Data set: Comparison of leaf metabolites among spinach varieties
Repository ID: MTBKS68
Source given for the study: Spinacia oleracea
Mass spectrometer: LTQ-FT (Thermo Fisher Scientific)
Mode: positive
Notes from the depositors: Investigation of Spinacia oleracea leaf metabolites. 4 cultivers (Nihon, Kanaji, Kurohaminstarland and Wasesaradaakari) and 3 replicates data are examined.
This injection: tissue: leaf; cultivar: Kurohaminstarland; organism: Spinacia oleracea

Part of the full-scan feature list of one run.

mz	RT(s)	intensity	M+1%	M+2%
380.032	2295	6.8e4	-	-
518.324	2298	2.1e5	23	-
376.038	2313	2.5e5	-	-
736.490	2313	9.7e4	-	-
621.270	2318	7.6e4	-	-
376.038	2324	2.9e5	16	-
478.292	2346	7.7e4	43	-
380.032	2353	6.5e4	-	-
1102.818	2364	6.8e4	16	-
1102.567	2364	5.6e4	105	-
380.032	2374	7.4e4	22	-
599.409	2385	4.9e5	36	8
478.292	2388	1.1e5	33	-
378.035	2403	2.3e5	-	-
380.032	2403	6.7e4	-	-
378.035	2414	2.0e5	-	-
432.238	2415	3.2e5	25	-
415.211	2415	3.1e5	18	-
520.339	2415	2.7e5	29	2
846.442	2415	9.8e4	54	12
790.242	2415	7.0e4	45	91
446.253	2415	5.7e4	-	-
376.038	2422	2.0e5	-	-
532.348	2430	8.7e4	35	-
599.409	2432	8.4e4	41	-
540.946	2445	6.2e4	-	-
338.341	2447	6.0e4	28	-
378.035	2449	2.3e5	-	-
380.032	2449	6.9e4	-	-
380.032	2456	6.8e4	-	-
520.339	2459	2.7e5	28	-
532.348	2464	1.8e5	34	-
515.321	2464	1.6e5	25	-
235.180	2475	1.9e5	-	-
338.342	2487	8.1e4	-	-
583.414	2489	2.5e6	46	8
376.038	2489	3.1e5	-	-
378.035	2489	2.4e5	-	-
291.708	2489	8.2e4	43	-
380.032	2489	7.9e4	-	-
376.038	2504	3.2e5	-	-
338.341	2504	8.7e4	-	-
454.292	2508	1.3e5	27	-
376.038	2518	2.6e5	-	-
714.507	2525	2.6e5	-	-
378.035	2528	2.4e5	-	-
235.180	2528	1.8e5	20	-
338.342	2531	7.3e4	-	-
715.510	2533	1.1e5	-	-
380.032	2546	7.9e4	-	-
235.181	2552	1.3e5	27	-
235.180	2573	2.2e5	-	-
380.032	2573	8.5e4	-	-
778.539	2575	1.6e6	-	-
779.527	2576	7.2e4	-	-
781.576	2588	6.2e4	-	-
779.543	2589	7.1e5	-	-
378.035	2589	3.2e5	-	-
782.561	2589	2.4e5	-	-
778.505	2589	1.5e5	49	-
778.555	2589	9.5e4	-	-
380.032	2589	8.7e4	-	-
1118.722	2589	5.8e4	-	-
781.524	2591	1.0e5	-	-
937.590	2594	1.7e5	56	18
780.554	2597	2.4e6	46	-
784.585	2597	6.7e5	-	-
390.278	2597	7.6e4	13	-
780.521	2600	2.3e5	-	-
613.483	2601	3.5e5	35	7
785.588	2607	3.1e5	25	-
775.537	2607	1.5e5	52	-
780.571	2607	1.5e5	-	-
780.493	2607	6.4e4	-	-
954.617	2609	3.5e5	54	14
378.035	2609	3.1e5	-	-
496.340	2613	1.4e5	27	-
380.032	2615	8.3e4	-	-
235.180	2617	1.9e5	-	-
781.544	2626	1.1e5	-	-
380.032	2628	8.4e4	-	-
377.041	2628	6.0e4	18	68
235.180	2631	1.9e5	-	-
378.035	2647	2.6e5	-	-
380.032	2647	7.4e4	-	-
378.035	2667	2.6e5	-	-
235.181	2669	1.7e5	-	-
380.032	2669	7.9e4	21	-
378.035	2672	2.6e5	-	-
235.180	2673	2.0e5	-	-
380.032	2673	7.3e4	22	-
380.032	2692	7.5e4	-	-
378.035	2693	2.5e5	-	-
380.032	2713	7.6e4	-	-
378.035	2724	2.4e5	-	-
380.032	2729	7.3e4	-	-
750.506	2731	9.1e4	-	-
235.180	2749	1.9e5	-	-
378.035	2751	2.5e5	-	-
380.032	2751	7.1e4	-	-
378.035	2769	2.3e5	-	-
378.035	2778	2.1e5	14	-
728.522	2781	9.8e4	-	-
376.038	2790	2.5e5	21	99
601.425	2810	2.6e5	46	9
380.032	2810	7.2e4	-	-
740.522	2815	1.4e5	47	-
380.032	2819	7.1e4	-	-
235.181	2831	1.7e5	20	-
716.522	2831	1.2e5	39	9
378.035	2837	2.4e5	-	-
380.032	2837	7.5e4	-	-
235.181	2847	1.4e5	-	-
380.032	2861	8.3e4	-	-
235.180	2868	1.9e5	-	-
310.310	2868	7.7e4	16	-
235.181	2872	1.6e5	-	-
310.310	2873	7.5e4	-	-
747.505	2881	4.8e5	49	-
1101.697	2881	7.1e4	-	-
766.539	2886	7.3e4	-	-
1356.785	2886	6.1e4	53	17
601.426	2888	3.8e5	52	-
585.451	2889	7.4e5	38	-
376.038	2889	4.7e5	16	79
235.180	2889	1.7e5	-	-
643.588	2889	1.3e5	-	-
380.032	2889	1.1e5	18	-
626.478	2889	7.6e4	46	-
749.511	2889	5.8e4	17	-
666.604	2891	8.2e4	39	-
1355.781	2891	6.4e4	-	-
764.531	2897	4.7e5	49	-
778.549	2897	1.1e5	-	-
235.180	2898	1.9e5	-	-
644.592	2898	5.8e4	-	-
235.180	2916	1.5e5	24	-
235.180	2919	1.7e5	-	-
738.507	2935	2.1e5	49	11
376.039	2948	2.4e5	-	-
235.180	2949	1.9e5	-	-
380.032	2951	8.0e4	-	-
378.035	2962	2.7e5	-	-
378.035	2977	2.6e5	-	-
235.181	2977	1.8e5	-	-
376.039	2999	2.7e5	-	-
378.035	3004	2.5e5	-	-
235.180	3006	1.9e5	1	-
378.035	3017	2.8e5	-	-
376.038	3031	4.3e5	9	-
758.569	3033	4.2e5	51	-
794.578	3033	1.2e5	49	13
235.180	3041	2.4e5	19	-
378.035	3044	3.3e5	14	31
376.038	3046	4.2e5	-	-
376.039	3050	3.5e5	-	-
619.436	3052	1.4e5	42	9
235.181	3057	1.9e5	-	-
378.035	3059	3.7e5	-	-
235.180	3061	2.5e5	-	-
1139.652	3061	6.4e4	-	-
377.041	3070	6.4e4	-	-
235.180	3073	2.7e5	23	-
380.032	3073	9.7e4	-	-
619.436	3073	5.8e4	46	-
607.291	3081	2.5e6	46	6
303.646	3082	7.6e4	49	-
380.032	3091	1.0e5	-	-
235.180	3094	3.0e5	-	-
377.041	3094	6.7e4	-	-
379.038	3094	5.6e4	-	-
380.032	3102	1.2e5	20	-
376.038	3106	4.9e5	16	86
609.280	3106	4.1e5	-	-
235.180	3106	3.1e5	19	-
610.283	3118	1.2e5	23	-
376.038	3119	4.4e5	16	-
235.180	3119	2.8e5	21	-
1123.678	3124	1.6e5	-	-
1124.681	3133	1.1e5	33	-
401.284	3133	6.1e4	37	-
376.038	3140	4.0e5	-	-
376.038	3148	4.1e5	15	-
235.180	3150	2.8e5	20	-
235.180	3177	2.4e5	2	-
376.038	3182	2.6e5	2	-
607.291	3186	1.1e5	46	-
617.420	3190	2.4e5	40	7
599.409	3199	1.0e6	41	10
378.035	3199	2.8e5	-	-
235.180	3204	2.4e5	-	-
380.032	3213	8.1e4	-	-
583.415	3216	9.2e4	49	6
601.426	3218	8.2e4	48	9
235.180	3219	2.4e5	2	-
615.404	3219	7.1e4	47	-
380.032	3226	7.9e4	-	-
378.035	3240	2.6e5	-	-
380.032	3261	7.2e4	-	-
378.035	3263	2.4e5	-	-
792.563	3263	1.8e5	43	11
613.483	3263	1.3e5	38	-
806.578	3265	6.8e4	46	12
376.039	3271	2.2e5	-	-
378.035	3279	2.7e5	-	-
235.180	3279	2.3e5	-	-
380.032	3281	8.3e4	-	-
376.039	3293	2.5e5	-	-
376.038	3305	5.5e5	-	-
553.261	3305	5.6e4	-	-
380.032	3312	1.4e5	20	13
379.038	3312	6.7e4	-	-
377.042	3314	8.8e4	-	-
376.039	3323	3.8e5	-	-
379.039	3325	6.2e4	-	-
378.035	3330	5.3e5	14	29
235.180	3330	3.0e5	19	-
380.032	3337	1.4e5	-	-
377.041	3346	8.8e4	-	-
236.184	3351	5.8e4	-	-
235.180	3356	2.9e5	-	-
376.038	3361	4.5e5	-	-
378.035	3370	4.2e5	-	-
376.039	3373	3.5e5	22	-
378.035	3377	4.8e5	-	-
376.039	3392	4.2e5	-	-
378.035	3396	4.0e5	-	-
380.032	3396	1.0e5	-	-
376.039	3399	3.2e5	-	-
378.035	3411	4.9e5	13	30
